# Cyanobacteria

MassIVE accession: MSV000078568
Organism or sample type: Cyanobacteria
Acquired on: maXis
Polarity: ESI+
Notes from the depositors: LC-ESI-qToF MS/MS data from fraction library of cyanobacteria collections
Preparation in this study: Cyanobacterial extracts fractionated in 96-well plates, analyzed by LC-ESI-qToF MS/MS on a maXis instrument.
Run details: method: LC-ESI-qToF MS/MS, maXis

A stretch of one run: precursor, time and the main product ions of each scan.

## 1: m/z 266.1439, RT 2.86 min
HIGH (>50%) | 105.0712 182.0951 188.9745 195.0933 207.0000 248.1357 249.1519
MID (15-50%) | 75.0458 138.9848 139.0599 149.0536 158.0624 181.0885 186.1044 187.9608 194.0963 197.1657 205.1628 207.1031 209.0877 213.0602 214.0579 216.0280 220.1050 221.1127 222.0192 223.0258 231.1023 234.0344 250.0663 250.9957 251.1344 256.9142 257.9808 263.1664 264.0453

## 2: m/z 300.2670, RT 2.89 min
HIGH (>50%) | 140.1441
MID (15-50%) | 113.1259 146.1231 151.9569 161.1024 162.9798 164.0819 179.1092 186.0231 203.1070 209.1512 210.1478 234.9917 257.0707 261.1864 263.1181 264.2299 298.1402

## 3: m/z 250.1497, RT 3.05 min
HIGH (>50%) | 248.1404
MID (15-50%) | 157.0257 182.0980 206.0959 207.1049 207.1290 208.1107 209.1188 220.1093 222.1297 238.1446
LOW (<15%) | 140.1473 141.0834 149.0585 149.0755 162.0840 162.9263 162.9695 167.0654 168.0367 177.1566 180.9792 185.0605 190.0925 191.0927 192.9876 194.0942 208.0753 210.8956 212.9179 217.0561 221.1183 222.8594 223.0466 243.0565 248.1020

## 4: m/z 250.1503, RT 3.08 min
HIGH (>50%) | 207.1030 248.1426
MID (15-50%) | 123.1175 125.0553 137.0813 144.0778 148.0492 159.0699 162.9701 169.0150 181.0873 182.0956 183.0945 194.1006 199.0847 208.1060 210.1273 235.1373 245.0619
LOW (<15%) | 124.9285 128.0309 167.0345 175.9214 187.0776 192.1037 193.0911 195.0974 198.9865 203.0670 206.1360 213.0427 215.1395 216.0484 220.1098 222.1284 239.0945

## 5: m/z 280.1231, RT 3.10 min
HIGH (>50%) | 205.1335 234.1255 252.1360
MID (15-50%) | 49.9663 103.0411 111.0839 115.0670 122.0534 148.0858 150.9503 169.0214 179.1412 183.1355 193.0431 195.0727 210.0884 214.1164 219.0970 219.1339 224.0977 231.1086 232.0961 233.0856 237.1176 238.0880 239.0580 242.0741 243.1281 247.0917 247.1387 253.1366 253.9910 260.1115 262.1243 264.1151 277.0780

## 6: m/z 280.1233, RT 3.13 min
HIGH (>50%) | 252.1391
MID (15-50%) | 129.0694 181.0871 206.0967 209.0828 210.0940 216.9452 224.1384 234.1232 247.1015 253.1396 262.1200 263.1235 265.1096
LOW (<15%) | 120.8778 130.0095 142.0689 167.9236 189.0927 192.0133 193.0821 194.0999 195.1068 198.0840 211.0953 217.0977 222.0436 223.7879 224.1068 233.9345 237.1208 238.0040 248.1083 264.0981 278.1064 278.1455

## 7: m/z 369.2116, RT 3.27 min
HIGH (>50%) | 209.1118 281.1357 367.1370
MID (15-50%) | 94.0568 129.0959 147.0674 154.1011 172.0462 175.1564 188.0150 193.1172 194.0670 196.1058 219.1455 230.1738 237.1653 239.1434 253.0712 260.9105 265.1715 273.1158 274.1660 282.1323 282.1537 287.0819 298.9066 307.1560 315.2491 321.1748 326.1808 335.2175 339.0996 348.2984 349.2039 351.2112 367.2827

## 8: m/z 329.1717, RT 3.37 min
HIGH (>50%) | 229.1318
MID (15-50%) | 230.1362 273.1211
LOW (<15%) | 251.1568

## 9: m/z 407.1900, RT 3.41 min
HIGH (>50%) | 193.0817 261.1092 303.1549 361.1606
MID (15-50%) | 105.0689 150.0665 191.0635 194.0859 203.1021 220.1053 251.1272 362.1667 373.1974
LOW (<15%) | 113.0647 149.0522 156.0392 163.0760 167.0650 174.0701 182.0909 189.0534 204.8887 229.2024 234.1228 245.1467 247.0689 262.1507 319.1080 329.0771 343.1499 365.0734 373.0571 374.2000 387.6752 405.1445 405.1802

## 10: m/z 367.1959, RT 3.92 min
HIGH (>50%) | 207.0972 221.1168 333.2019
MID (15-50%) | 191.1010 205.1191 279.1182 331.1843 334.2067 365.1519
LOW (<15%) | 143.0882 145.1023 166.0894 167.0629 189.1333 195.1033 196.0830 203.1005 207.1949 208.1052 220.8761 220.9027 229.0736 235.1346 249.1468 250.0696 259.0928 274.9286 277.1013 277.1554 292.9975 295.1376 297.1447 304.1573 333.7304 349.1998 364.8541

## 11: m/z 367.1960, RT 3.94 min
HIGH (>50%) | 207.0986 333.2029
MID (15-50%) | 221.1155 235.1327 279.1188
LOW (<15%) | 135.0761 140.1447 142.0850 154.0839 159.0757 195.0919 197.0948 201.1089 205.1194 208.1000 217.1169 220.1033 233.1166 249.1460 277.1026 280.1039 287.1652 287.9124 291.1556 291.1985 297.8755 300.8784 309.1408 315.0833 315.2025 318.1609 331.1280 331.1898 334.2097 349.2008 365.1628

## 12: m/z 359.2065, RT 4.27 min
HIGH (>50%) | 357.2014
MID (15-50%) | 95.0810 103.0553 137.0629 140.9820 141.0174 145.1001 163.0740 205.1005 208.8832 209.0674 215.0525 217.1210 219.1464 220.9349 222.1205 238.1604 243.1010 250.0825 272.1802 274.1440 277.1346 279.1948 280.0947 281.1683 282.9299 293.1342 313.1793 320.9585 332.3180 333.2380 341.2112 342.2235 342.9160 343.2201 357.1568

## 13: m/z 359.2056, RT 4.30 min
HIGH (>50%) | 357.2047
MID (15-50%) | 121.1054 178.0959 227.1015 247.1388 261.1446 269.1528 277.2274 279.0564 297.1837 339.2109
LOW (<15%) | 121.0659 145.0990 183.1165 186.0939 187.0753 191.1508 193.0764 205.0806 207.1780 211.1446 226.9473 245.0874 245.1185 255.1694 259.1751 260.1309 269.9846 274.1572 277.1438 282.1871 282.3142 287.1707 325.2044 340.2124 343.2222

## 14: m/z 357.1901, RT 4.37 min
HIGH (>50%) | 123.0800 125.0553 139.1208 144.0635 161.0769 171.1183 203.0443 204.7980 233.1095 239.0514 245.0842 247.0725 269.1462 273.1819 278.1222 279.1554 280.9007 293.2153 297.1135 297.1804 298.1832 354.2375
MID (15-50%) | 117.0653 123.0402 133.0633 191.0678 251.1087 257.1087 288.9214 291.0653 319.2342 341.2072 355.1783 355.2324 355.2704

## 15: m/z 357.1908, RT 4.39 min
HIGH (>50%) | 122.0994 128.1481 133.0633 135.1146 138.0571 151.0063 159.1227 164.0665 173.0584 183.0811 187.0750 220.9381 222.9752 234.1013 235.0494 251.0657 261.0010 271.1528 276.8624 277.1472 279.1020 288.9165 289.1838 292.1700 295.2126 297.0313 297.1810 315.1578 319.8356 320.0670 328.1830 328.2732 332.0634 339.0306 341.0566 355.0511

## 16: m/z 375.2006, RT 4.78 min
HIGH (>50%) | 193.0836 288.1701 329.1729
MID (15-50%) | 181.0820 192.1205 220.9941 229.1171 233.1154 248.1404 289.1384 330.1765 331.0194 357.2029 358.2082 373.2371
LOW (<15%) | 123.0402 180.0771 191.0688 194.0839 195.0829 207.0772 222.1170 234.1438 235.1336 250.1700 262.1538 273.1555 283.1702 287.1328 290.1923 318.1699 320.0810 329.2915 352.8864 361.1297 373.2068

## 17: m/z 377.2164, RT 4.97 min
HIGH (>50%) | 235.1309
MID (15-50%) | 149.0734 164.1256 165.0832 187.0755 189.0900 191.0657 193.0845 221.1163 231.1347 233.0556 233.1152 259.1337 269.1580 272.1747 276.1747 288.1721 289.1830 290.1846 292.2117 316.1389 331.1907 332.1841 341.2137 359.1575 359.2219 373.2360 375.2099
LOW (<15%) | 181.0786 222.0911 285.1978 291.1696 293.1989 329.2377 335.1034 357.2032

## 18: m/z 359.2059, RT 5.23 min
HIGH (>50%) | 357.2041
MID (15-50%) | 99.9888 129.0713 141.0621 143.1620 145.1047 151.1189 158.0976 162.1293 163.0509 165.0623 181.0857 183.1431 185.1337 189.0884 189.1363 206.8970 208.1271 211.0604 223.0734 239.1440 241.1705 247.1760 251.1819 252.1797 269.1490 269.1758 273.1413 287.1602 288.9199 298.9073 316.1764 338.0201 343.2207 357.1463 357.2900

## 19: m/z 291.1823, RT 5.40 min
HIGH (>50%) | 160.1327
MID (15-50%) | 107.0864 125.1000 139.0717 142.1304 144.0995 157.1106 158.1151 159.0802 162.9366 184.1331 189.0650 192.0846 195.1338 197.9744 199.0639 200.9964 207.0947 210.2112 229.0735 250.8382 253.1542 253.2080 263.1278 265.1852 281.0679 289.1561

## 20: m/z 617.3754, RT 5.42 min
HIGH (>50%) | 331.1848
MID (15-50%) | 313.1728 332.1886
LOW (<15%) | 103.9785 116.9899 121.0963 131.0096 159.0775 187.0717 188.0798 205.0751 207.1060 209.1274 217.0792 229.0835 233.0701 257.1063 258.1055 286.1625 314.1804 325.1649 333.1967 375.2294 378.2349 387.1199 401.2350 412.2893 414.2112 419.1150 553.2850 614.3450 615.3320

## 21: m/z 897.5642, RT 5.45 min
HIGH (>50%) | 211.0636 229.0745 325.1674 343.1774 611.3810
MID (15-50%) | 247.0846 307.1571 326.1721 383.1725 479.2670 612.3863
LOW (<15%) | 92.0372 199.0656 217.0765 230.0733 231.0762 261.1012 308.1570 309.1632 323.1497 331.1870 341.1639 344.1790 348.1796 361.1962 371.1723 384.1743 385.1737 468.2793 480.2686 575.3578 595.3675 608.8271 613.3855 615.3749 617.4017

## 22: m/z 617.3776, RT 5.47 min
HIGH (>50%) | 331.1857
MID (15-50%) | 332.1884
LOW (<15%) | 103.9842 145.0254 147.0053 187.0731 188.0771 217.0812 229.0833 257.1140 313.1772 314.1839 333.1914 335.1880

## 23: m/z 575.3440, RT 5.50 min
HIGH (>50%) | 289.1534 291.1924 309.2043
MID (15-50%) | 292.1964
LOW (<15%) | 125.1070 153.0487 207.1035 208.1002 211.0611 242.0437 253.1010 290.1571 307.1603 307.2310 310.2053 361.1653 378.0699 389.1564 449.3054 481.2729 491.0901 491.2842

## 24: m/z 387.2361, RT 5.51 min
HIGH (>50%) | 309.2027
MID (15-50%) | 207.1000 310.2071
LOW (<15%) | 135.8750 167.0712 193.0823 217.0773 227.9430 231.0970 289.1543 290.1605 291.1931 292.2002 325.1654 341.7087 385.2352

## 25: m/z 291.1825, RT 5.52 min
HIGH (>50%) | 289.1542
LOW (<15%) | 229.0763 233.0894

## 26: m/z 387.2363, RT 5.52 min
HIGH (>50%) | 309.2039
MID (15-50%) | 207.0987 289.1541 310.2054
LOW (<15%) | 143.9850 149.1073 171.0120 194.0927 195.0950 197.0795 199.0430 199.0745 207.1733 241.1160 254.1244 274.1704 284.1162 287.1909 290.1517 292.1899 303.1068 311.2099 325.1613 326.1697 330.8465 342.2124 343.1835 344.6727 357.1814 358.2015 369.1891 369.2320 384.1969 384.9542 385.2078 385.2308

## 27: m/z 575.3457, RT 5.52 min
HIGH (>50%) | 289.1549 291.1929 309.2025
MID (15-50%) | 207.0990 290.1574 292.1973 310.2074
LOW (<15%) | 146.1040 150.9112 171.1161 192.0710 208.1017 224.1005 233.0915 239.1228 241.8915 288.8866 289.2216 293.1887 297.1416 298.2096 307.1070 307.1637 311.2099 330.1764 331.1905 343.2257 403.2552 440.8562 441.8932 465.2605 470.2711 532.3363 533.2322 556.0471 571.3576

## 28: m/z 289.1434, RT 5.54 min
HIGH (>50%) | 229.0750 233.0899
MID (15-50%) | 105.1060 109.0982 123.1227 139.1070 141.0880 143.0811 144.0972 147.1113 150.1151 154.9576 155.1037 157.0857 159.1154 165.0573 165.1673 171.0327 171.0978 191.1810 211.0608 219.0755 223.2074 227.0642 233.1955 247.0010 247.0919 251.1284 263.1279 267.9116 269.1902 273.2153 279.0827 279.1526 287.1873 287.3087

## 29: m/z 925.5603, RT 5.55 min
HIGH (>50%) | 331.1841 639.3812 640.3856
MID (15-50%) | 211.0590 229.0815 313.1740 353.1656 357.1458 922.0142 923.0139
LOW (<15%) | 156.9819 217.0779 241.0377 309.1601 325.1683 344.1738 354.1745 356.1963 361.2174 370.8590 371.1312 375.1628 391.1369 409.1960 479.1084 486.9516 501.1568 536.3110 537.2761 600.3566 622.3687 635.3557 637.3408 641.3911 678.9744 924.0165

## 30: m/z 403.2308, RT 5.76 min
HIGH (>50%) | 179.0676 401.2259
MID (15-50%) | 97.0688 111.0816 161.0896 180.0692 219.0976 222.1112 226.0200 231.1373 234.1266 235.1288 245.0869 247.1654 270.1508 275.1165 275.1580 287.1566 289.1432 297.1068 297.1891 315.1561 316.2051 329.0418 357.2071
LOW (<15%) | 132.9853 137.0510 164.0792 189.1168 205.1229 245.1430 248.0967 248.9314 272.1764 300.1645 383.2240
